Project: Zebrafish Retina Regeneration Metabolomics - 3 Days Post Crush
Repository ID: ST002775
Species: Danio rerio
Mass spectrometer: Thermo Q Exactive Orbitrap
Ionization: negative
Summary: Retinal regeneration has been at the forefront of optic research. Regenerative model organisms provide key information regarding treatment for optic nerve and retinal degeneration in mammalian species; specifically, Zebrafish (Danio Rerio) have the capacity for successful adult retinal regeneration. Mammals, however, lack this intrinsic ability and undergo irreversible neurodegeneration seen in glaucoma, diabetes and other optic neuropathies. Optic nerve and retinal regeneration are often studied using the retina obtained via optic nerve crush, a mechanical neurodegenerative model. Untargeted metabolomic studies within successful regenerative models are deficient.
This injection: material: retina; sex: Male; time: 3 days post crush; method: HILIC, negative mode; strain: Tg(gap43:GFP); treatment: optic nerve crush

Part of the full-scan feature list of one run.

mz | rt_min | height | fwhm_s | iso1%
242.039 | 0.73 | 4.4e5 | 4 | -
239.093 | 0.73 | 3.4e5 | 5 | -
155.071 | 0.73 | 3.2e5 | 4 | -
276.125 | 0.73 | 3.1e5 | 6 | -
172.007 | 0.73 | 2.7e5 | 5 | -
133.076 | 0.73 | 2.6e5 | 4 | -
273.135 | 0.73 | 2.3e5 | 5 | -
213.186 | 0.73 | 1.8e5 | 23 | -
277.185 | 0.73 | 1.4e5 | 42 | -
94.980 | 0.73 | 1.4e5 | 19 | -
179.038 | 0.73 | 1.4e5 | 25 | -
163.032 | 0.74 | 1.4e6 | 3 | -
229.108 | 0.74 | 8.6e5 | 3 | -
211.097 | 0.74 | 8.1e5 | 6 | -
197.082 | 0.74 | 6.3e5 | 4 | -
158.060 | 0.74 | 5.8e5 | 6 | -
172.040 | 0.74 | 4.9e5 | 4 | -
127.039 | 0.74 | 4.2e5 | 5 | -
111.985 | 0.74 | 3.4e5 | 4 | -
201.077 | 0.74 | 2.6e5 | 4 | -
276.088 | 0.74 | 2.5e5 | 3 | -
99.044 | 0.74 | 1.7e5 | 4 | -
257.103 | 0.74 | 1.5e5 | 6 | -
169.050 | 0.74 | 1.3e5 | 4 | -
96.959 | 0.74 | 1.1e5 | 8 | -
111.044 | 0.74 | 1.1e5 | 16 | -
214.859 | 0.74 | 1.0e5 | 16 | -
112.953 | 0.76 | 1.6e6 | 5 | -
196.025 | 0.76 | 8.9e5 | 4 | -
245.103 | 0.76 | 6.8e5 | 4 | -
157.050 | 0.76 | 5.0e5 | 4 | -
299.027 | 0.76 | 4.5e5 | 5 | -
114.019 | 0.76 | 3.9e5 | 3 | -
188.935 | 0.76 | 3.7e5 | 3 | -
213.149 | 0.76 | 3.3e5 | 7 | -
257.176 | 0.76 | 2.7e5 | 3 | -
141.091 | 0.76 | 2.4e5 | 6 | -
181.050 | 0.76 | 2.3e5 | 4 | -
248.093 | 0.76 | 2.2e5 | 7 | -
191.107 | 0.76 | 2.1e5 | 7 | -
139.039 | 0.76 | 1.8e5 | 14 | -
234.077 | 0.76 | 1.7e5 | 5 | -
262.959 | 0.78 | 8.7e5 | 3 | -
199.134 | 0.78 | 3.7e5 | 6 | -
380.033 | 0.78 | 2.9e5 | 3 | -
153.030 | 0.78 | 2.7e5 | 3 | -
187.036 | 0.78 | 2.4e5 | 12 | -
158.942 | 0.78 | 1.9e5 | 6 | -
130.943 | 0.80 | 1.8e6 | 6 | -
295.996 | 0.80 | 1.7e6 | 4 | -
162.913 | 0.80 | 1.4e6 | 7 | 10
310.944 | 0.80 | 1.3e6 | 4 | -
290.969 | 0.80 | 6.5e5 | 8 | -
201.113 | 0.80 | 5.0e5 | 5 | -
116.920 | 0.80 | 4.6e5 | 7 | -
424.199 | 0.80 | 3.5e5 | 4 | -
124.983 | 0.80 | 2.8e5 | 6 | -
474.235 | 0.80 | 2.6e5 | 3 | -
113.925 | 0.80 | 2.3e5 | 6 | -
131.943 | 0.80 | 2.1e5 | 6 | -
164.986 | 0.80 | 2.0e5 | 9 | -
215.129 | 0.80 | 1.9e5 | 10 | -
179.071 | 0.80 | 1.7e5 | 8 | -
177.908 | 0.80 | 1.6e5 | 6 | -
230.049 | 0.81 | 2.1e6 | 4 | -
115.075 | 0.81 | 1.2e6 | 7 | -
236.005 | 0.81 | 1.1e6 | 5 | -
153.091 | 0.81 | 8.3e5 | 3 | -
309.171 | 0.81 | 7.8e5 | 3 | -
255.088 | 0.81 | 7.4e5 | 4 | -
311.187 | 0.81 | 6.3e5 | 4 | -
185.118 | 0.81 | 6.2e5 | 5 | -
159.918 | 0.81 | 5.3e5 | 8 | -
374.183 | 0.81 | 4.7e5 | 7 | -
253.145 | 0.81 | 4.6e5 | 4 | -
221.155 | 0.81 | 3.2e5 | 4 | -
163.911 | 0.81 | 3.0e5 | 7 | -
422.219 | 0.81 | 2.9e5 | 4 | -
177.092 | 0.81 | 2.6e5 | 4 | -
193.087 | 0.81 | 2.5e5 | 7 | -
165.996 | 0.81 | 1.7e5 | 9 | -
187.097 | 0.81 | 1.6e5 | 15 | -
350.110 | 0.81 | 1.3e5 | 6 | -
181.087 | 0.81 | 1.3e5 | 15 | -
341.161 | 0.81 | 1.3e5 | 7 | -
127.076 | 0.81 | 1.2e5 | 13 | -
233.103 | 0.81 | 1.1e5 | 18 | -
255.124 | 0.81 | 1.1e5 | 10 | -
325.166 | 0.81 | 1.1e5 | 8 | -
147.004 | 0.81 | 9.9e4 | 5 | -
221.082 | 0.83 | 1.7e6 | 6 | -
211.097 | 0.83 | 1.1e6 | 4 | -
201.149 | 0.83 | 1.0e6 | 3 | -
187.048 | 0.83 | 7.3e5 | 9 | -
209.118 | 0.83 | 6.4e5 | 4 | -
129.996 | 0.83 | 6.1e5 | 4 | -
359.224 | 0.83 | 5.4e5 | 3 | -
192.992 | 0.83 | 5.2e5 | 3 | -
155.107 | 0.83 | 4.4e5 | 5 | -
211.134 | 0.83 | 3.5e5 | 4 | -
227.129 | 0.83 | 3.3e5 | 4 | -
187.037 | 0.83 | 2.9e5 | 19 | -
279.161 | 0.83 | 2.6e5 | 6 | -
249.150 | 0.83 | 2.6e5 | 7 | -
173.081 | 0.83 | 2.4e5 | 8 | -
102.001 | 0.83 | 2.3e5 | 4 | -
223.134 | 0.83 | 2.2e5 | 3 | -
257.140 | 0.83 | 2.1e5 | 9 | -
113.060 | 0.83 | 2.0e5 | 18 | -
162.939 | 0.83 | 1.9e5 | 10 | -
169.017 | 0.83 | 1.8e5 | 6 | -
154.087 | 0.83 | 1.7e5 | 6 | -
125.060 | 0.83 | 1.2e5 | 8 | -
96.008 | 0.83 | 1.2e5 | 9 | -
241.145 | 0.83 | 1.1e5 | 9 | -
380.277 | 0.83 | 1.0e5 | 6 | -
280.032 | 0.85 | 1.3e6 | 8 | 10
243.900 | 0.85 | 1.1e6 | 8 | -
187.134 | 0.85 | 1.0e6 | 4 | -
135.044 | 0.85 | 8.5e5 | 6 | -
329.234 | 0.85 | 7.8e5 | 4 | -
227.041 | 0.85 | 7.4e5 | 4 | -
159.066 | 0.85 | 4.7e5 | 8 | -
245.895 | 0.85 | 4.4e5 | 7 | -
125.096 | 0.85 | 4.4e5 | 4 | -
203.032 | 0.85 | 4.1e5 | 3 | -
217.017 | 0.85 | 3.9e5 | 3 | -
392.230 | 0.85 | 3.8e5 | 5 | -
375.218 | 0.85 | 3.6e5 | 6 | -
168.019 | 0.85 | 3.4e5 | 4 | -
199.097 | 0.85 | 3.0e5 | 7 | -
438.214 | 0.85 | 2.8e5 | 6 | -
454.209 | 0.85 | 2.1e5 | 7 | -
167.931 | 0.85 | 1.2e5 | 9 | -
100.003 | 0.85 | 1.0e5 | 13 | -
378.141 | 0.85 | 1.0e5 | 6 | -
173.118 | 0.87 | 1.7e6 | 5 | -
169.086 | 0.87 | 1.2e6 | 6 | -
244.897 | 0.87 | 9.4e5 | 9 | -
127.003 | 0.87 | 7.5e5 | 5 | -
182.045 | 0.87 | 3.5e5 | 5 | -
149.024 | 0.87 | 2.8e5 | 6 | -
250.021 | 0.87 | 2.1e5 | 6 | -
245.140 | 0.87 | 1.6e5 | 5 | -
243.124 | 0.87 | 1.5e5 | 8 | -
231.124 | 0.87 | 1.3e5 | 5 | -
225.008 | 0.88 | 1.8e6 | 4 | -
157.086 | 0.88 | 1.2e6 | 7 | 9
160.937 | 0.88 | 1.0e6 | 14 | -
127.039 | 0.88 | 5.9e5 | 4 | -
251.016 | 0.88 | 4.6e5 | 4 | -
414.214 | 0.88 | 3.5e5 | 4 | -
351.218 | 0.88 | 3.2e5 | 4 | -
187.025 | 0.88 | 2.4e5 | 5 | -
217.108 | 0.88 | 1.9e5 | 6 | -
160.914 | 0.88 | 1.5e5 | 5 | -
243.917 | 0.88 | 1.5e5 | 10 | -
118.040 | 0.88 | 1.0e5 | 9 | -
217.035 | 0.90 | 1.2e6 | 7 | 9
143.071 | 0.90 | 6.2e5 | 5 | -
155.034 | 0.90 | 4.6e5 | 8 | -
282.011 | 0.90 | 4.2e5 | 4 | -
266.054 | 0.90 | 4.0e5 | 6 | -
264.000 | 0.90 | 3.9e5 | 4 | -
240.997 | 0.90 | 3.7e5 | 5 | -
199.025 | 0.90 | 3.5e5 | 7 | -
120.019 | 0.90 | 3.3e5 | 10 | -
377.234 | 0.90 | 3.3e5 | 5 | -
245.989 | 0.90 | 3.1e5 | 4 | -
229.108 | 0.90 | 3.0e5 | 4 | -
227.093 | 0.90 | 2.8e5 | 10 | -
206.942 | 0.90 | 2.8e5 | 10 | -
299.003 | 0.90 | 2.7e5 | 4 | -
106.040 | 0.90 | 2.7e5 | 5 | -
331.029 | 0.90 | 2.4e5 | 6 | -
145.086 | 0.90 | 2.3e5 | 6 | -
213.113 | 0.90 | 2.2e5 | 15 | -
127.998 | 0.90 | 1.9e5 | 5 | -
269.140 | 0.90 | 1.9e5 | 12 | -
95.013 | 0.90 | 1.7e5 | 4 | -
143.034 | 0.90 | 1.5e5 | 8 | -
287.114 | 0.90 | 1.2e5 | 4 | -
180.066 | 0.92 | 2.0e6 | 4 | -
129.018 | 0.92 | 2.0e6 | 4 | -
229.113 | 0.92 | 1.5e6 | 3 | -
393.229 | 0.92 | 1.5e6 | 3 | -
175.024 | 0.92 | 1.4e6 | 4 | -
80.916 | 0.92 | 1.2e6 | 5 | -
114.019 | 0.92 | 1.1e6 | 5 | -
78.918 | 0.92 | 9.6e5 | 5 | -
99.007 | 0.92 | 5.6e5 | 9 | -
248.080 | 0.92 | 5.2e5 | 5 | -
178.844 | 0.92 | 5.1e5 | 6 | -
141.018 | 0.92 | 4.9e5 | 5 | -
180.842 | 0.92 | 4.5e5 | 5 | -
111.008 | 0.92 | 4.4e5 | 6 | -
248.005 | 0.92 | 4.0e5 | 4 | -
95.024 | 0.92 | 3.6e5 | 5 | -
298.042 | 0.92 | 3.4e5 | 10 | -
85.028 | 0.92 | 3.0e5 | 5 | -
145.013 | 0.92 | 2.8e5 | 4 | -
333.008 | 0.92 | 2.1e5 | 5 | -
187.061 | 0.92 | 2.0e5 | 5 | -
109.040 | 0.92 | 1.8e5 | 7 | -
314.998 | 0.92 | 1.4e5 | 5 | -
83.013 | 0.92 | 1.1e5 | 4 | -
125.035 | 0.94 | 1.7e6 | 4 | -
121.040 | 0.94 | 5.0e5 | 3 | -
101.980 | 0.94 | 2.3e5 | 7 | -
301.131 | 0.94 | 2.0e5 | 7 | -
221.067 | 0.94 | 1.5e5 | 5 | -
161.045 | 0.94 | 1.4e5 | 32 | -
134.046 | 0.95 | 6.6e5 | 5 | -
183.934 | 0.95 | 5.6e5 | 5 | -
395.141 | 0.95 | 5.4e5 | 3 | -
374.328 | 0.95 | 2.3e5 | 4 | -
168.999 | 0.95 | 1.9e5 | 5 | -
171.019 | 0.95 | 1.6e5 | 92 | -
154.098 | 0.95 | 1.1e5 | 4 | -
136.891 | 0.97 | 1.6e6 | 5 | -
135.894 | 0.97 | 6.1e5 | 6 | -
183.067 | 0.97 | 4.3e5 | 6 | -
231.944 | 0.97 | 3.2e5 | 6 | -
216.880 | 0.97 | 2.5e5 | 4 | -
234.976 | 0.97 | 2.5e5 | 10 | -
143.991 | 0.97 | 2.5e5 | 15 | -
147.029 | 0.97 | 2.1e5 | 4 | -
194.906 | 0.97 | 1.9e5 | 5 | -
163.840 | 0.97 | 1.5e5 | 7 | -
212.075 | 0.97 | 1.2e5 | 47 | -
201.906 | 0.99 | 1.3e6 | 5 | -
119.946 | 0.99 | 8.6e5 | 15 | -
241.083 | 0.99 | 7.2e5 | 3 | -
304.079 | 0.99 | 5.5e5 | 3 | -
132.899 | 0.99 | 2.4e5 | 7 | -
137.891 | 0.99 | 2.2e5 | 5 | -
202.906 | 0.99 | 1.8e5 | 4 | -
210.025 | 0.99 | 1.5e5 | 4 | -
101.060 | 1.00 | 2.1e6 | 18 | 6
143.107 | 1.00 | 2.0e6 | 18 | -
277.060 | 1.00 | 4.4e5 | 4 | -
132.867 | 1.00 | 4.1e5 | 14 | -
134.864 | 1.00 | 2.8e5 | 15 | -
121.943 | 1.00 | 2.5e5 | 18 | -
136.107 | 1.00 | 2.5e5 | 27 | -
279.057 | 1.00 | 1.3e5 | 5 | -
198.995 | 1.02 | 5.6e5 | 14 | -
220.084 | 1.02 | 2.9e5 | 4 | -
256.055 | 1.02 | 2.1e5 | 4 | -
92.927 | 1.02 | 1.5e5 | 14 | -
123.008 | 1.02 | 1.1e5 | 95 | -
177.013 | 1.02 | 1.1e5 | 12 | -
344.984 | 1.02 | 9.9e4 | 5 | -
156.944 | 1.04 | 9.5e5 | 6 | -
133.991 | 1.04 | 8.5e5 | 4 | -
112.016 | 1.04 | 5.9e5 | 6 | -
149.993 | 1.04 | 5.9e5 | 14 | -
171.975 | 1.04 | 5.9e5 | 5 | -
151.990 | 1.04 | 2.0e5 | 15 | -
130.011 | 1.04 | 1.9e5 | 8 | -
229.042 | 1.04 | 1.6e5 | 15 | -
94.924 | 1.04 | 1.3e5 | 12 | -
325.185 | 1.04 | 1.1e5 | 9 | -
101.060 | 1.06 | 1.8e6 | 135 | 6
174.887 | 1.06 | 3.3e5 | 14 | -
147.029 | 1.06 | 2.4e5 | 5 | -
158.934 | 1.06 | 1.5e5 | 14 | -
116.079 | 1.06 | 1.0e5 | 12 | -
114.012 | 1.07 | 4.8e5 | 13 | -
256.847 | 1.07 | 3.3e5 | 12 | -
263.024 | 1.07 | 3.0e5 | 6 | -
173.973 | 1.07 | 2.1e5 | 14 | -
342.998 | 1.07 | 1.7e5 | 12 | -
87.721 | 1.07 | 1.3e5 | 12 | -
789.463 | 1.07 | 1.0e5 | 5 | -
114.933 | 1.09 | 1.9e6 | 8 | -
133.991 | 1.09 | 1.1e6 | 8 | -
187.048 | 1.09 | 1.0e6 | 14 | -
114.008 | 1.09 | 4.8e5 | 12 | -
293.080 | 1.09 | 3.4e5 | 7 | -
242.176 | 1.09 | 2.9e5 | 9 | -
253.936 | 1.09 | 2.2e5 | 14 | -
193.023 | 1.09 | 1.7e5 | 13 | -
134.865 | 1.09 | 1.6e5 | 16 | -
102.055 | 1.09 | 1.2e5 | 15 | -
115.017 | 1.11 | 1.2e6 | 9 | -
114.011 | 1.11 | 3.6e5 | 16 | -
114.028 | 1.11 | 2.7e5 | 10 | -
113.984 | 1.11 | 1.8e5 | 12 | -
114.032 | 1.11 | 1.7e5 | 15 | -
114.000 | 1.11 | 1.6e5 | 14 | -
223.997 | 1.11 | 1.3e5 | 14 | -
87.716 | 1.11 | 1.1e5 | 16 | -
127.998 | 1.11 | 1.1e5 | 15 | -
168.978 | 1.11 | 1.0e5 | 10 | -
143.991 | 1.11 | 1.0e5 | 7 | -
78.917 | 1.13 | 2.5e5 | 10 | -
114.029 | 1.14 | 5.5e5 | 14 | -
114.003 | 1.14 | 4.5e5 | 8 | -
134.072 | 1.14 | 4.5e5 | 7 | -
271.023 | 1.14 | 1.1e5 | 14 | -
68.995 | 1.16 | 1.6e6 | 18 | -
129.055 | 1.16 | 1.5e6 | 4 | -
196.020 | 1.16 | 1.0e6 | 12 | 7
80.915 | 1.16 | 7.5e5 | 5 | -
171.975 | 1.16 | 5.5e5 | 9 | -
114.030 | 1.16 | 3.4e5 | 5 | -
212.078 | 1.16 | 1.6e5 | 13 | -
150.889 | 1.16 | 1.4e5 | 12 | -
313.100 | 1.16 | 1.4e5 | 3 | -
255.010 | 1.16 | 1.3e5 | 8 | -
263.950 | 1.16 | 1.3e5 | 18 | -
245.989 | 1.16 | 1.1e5 | 13 | -
234.063 | 1.16 | 1.1e5 | 8 | -
114.933 | 1.18 | 2.1e6 | 10 | -
156.944 | 1.18 | 2.0e6 | 18 | -
185.009 | 1.18 | 1.5e6 | 14 | 12
212.102 | 1.18 | 1.0e6 | 21 | -
84.008 | 1.18 | 8.4e5 | 21 | -
111.018 | 1.18 | 7.2e5 | 8 | -
201.957 | 1.18 | 7.1e5 | 102 | -
248.027 | 1.18 | 6.5e5 | 15 | -
99.925 | 1.18 | 6.1e5 | 9 | -
183.006 | 1.18 | 4.5e5 | 18 | -
111.017 | 1.18 | 4.4e5 | 5 | -
158.935 | 1.18 | 3.6e5 | 7 | -
253.012 | 1.18 | 2.7e5 | 14 | -
254.992 | 1.18 | 2.2e5 | 12 | -
163.039 | 1.18 | 2.1e5 | 17 | -
261.135 | 1.18 | 1.9e5 | 9 | -
266.999 | 1.18 | 1.8e5 | 16 | -
95.013 | 1.18 | 1.8e5 | 5 | -
218.013 | 1.18 | 1.6e5 | 14 | -
154.009 | 1.18 | 1.6e5 | 15 | -
87.717 | 1.18 | 1.4e5 | 15 | -
272.083 | 1.18 | 1.3e5 | 10 | -
263.044 | 1.18 | 1.1e5 | 6 | -
175.934 | 1.18 | 1.1e5 | 19 | -
145.050 | 1.20 | 5.1e5 | 27 | -
187.037 | 1.20 | 5.0e5 | 21 | -
187.038 | 1.20 | 3.5e5 | 9 | -
213.943 | 1.20 | 2.2e5 | 26 | -
159.066 | 1.20 | 1.4e5 | 15 | -
97.028 | 1.20 | 1.1e5 | 24 | -
137.079 | 1.20 | 1.0e5 | 16 | -
193.943 | 1.21 | 5.5e5 | 3 | -
116.925 | 1.21 | 3.9e5 | 20 | -
163.896 | 1.21 | 3.7e5 | 8 | -
102.019 | 1.21 | 2.9e5 | 13 | -
138.875 | 1.21 | 2.1e5 | 6 | -
111.008 | 1.21 | 2.0e5 | 18 | -
176.817 | 1.21 | 1.5e5 | 5 | -
202.957 | 1.21 | 1.0e5 | 20 | -
143.107 | 1.23 | 1.6e6 | 7 | -
187.048 | 1.23 | 1.0e6 | 9 | 21
113.988 | 1.23 | 7.4e5 | 27 | -
174.933 | 1.23 | 5.8e5 | 34 | -
177.869 | 1.23 | 4.4e5 | 5 | -
218.837 | 1.23 | 4.2e5 | 7 | -
160.842 | 1.25 | 1.5e6 | 3 | -
216.854 | 1.25 | 8.9e5 | 16 | -
181.842 | 1.25 | 7.2e5 | 4 | -
110.999 | 1.25 | 1.3e5 | 92 | -
357.050 | 1.25 | 1.3e5 | 20 | -
71.013 | 1.27 | 1.3e6 | 8 | -
179.844 | 1.27 | 9.9e5 | 5 | -
179.867 | 1.27 | 5.9e5 | 4 | -
178.847 | 1.27 | 3.3e5 | 4 | -
214.929 | 1.27 | 1.2e5 | 9 | -
158.844 | 1.28 | 1.6e6 | 5 | -
180.827 | 1.28 | 1.3e6 | 5 | -
195.941 | 1.28 | 1.2e6 | 7 | -
99.925 | 1.28 | 6.8e5 | 10 | -
122.032 | 1.28 | 3.3e5 | 20 | -
282.946 | 1.28 | 2.5e5 | 30 | -
150.019 | 1.28 | 1.6e5 | 17 | -
141.091 | 1.28 | 1.0e5 | 15 | -
274.823 | 1.30 | 6.1e5 | 5 | -
134.072 | 1.30 | 5.9e5 | 7 | -
298.960 | 1.30 | 4.7e5 | 30 | -
176.849 | 1.30 | 4.4e5 | 8 | -
284.944 | 1.30 | 2.6e5 | 28 | -
366.066 | 1.30 | 1.5e5 | 24 | -
87.718 | 1.30 | 1.1e5 | 32 | -
129.055 | 1.32 | 1.7e6 | 9 | -
111.022 | 1.32 | 1.6e5 | 12 | -
314.973 | 1.34 | 3.5e5 | 29 | -
114.004 | 1.34 | 3.0e5 | 18 | -
247.975 | 1.34 | 2.5e5 | 22 | -
284.734 | 1.34 | 2.1e5 | 29 | -
184.822 | 1.35 | 1.8e6 | 9 | -
180.827 | 1.35 | 1.6e6 | 4 | -
181.842 | 1.35 | 1.1e6 | 7 | -
141.017 | 1.35 | 6.9e5 | 4 | -
269.945 | 1.35 | 1.5e5 | 43 | -
106.077 | 1.35 | 1.1e5 | 18 | -
160.937 | 1.37 | 1.2e6 | 22 | -
298.941 | 1.37 | 7.5e5 | 29 | 12
176.849 | 1.37 | 5.9e5 | 5 | -
101.023 | 1.37 | 5.4e5 | 23 | -
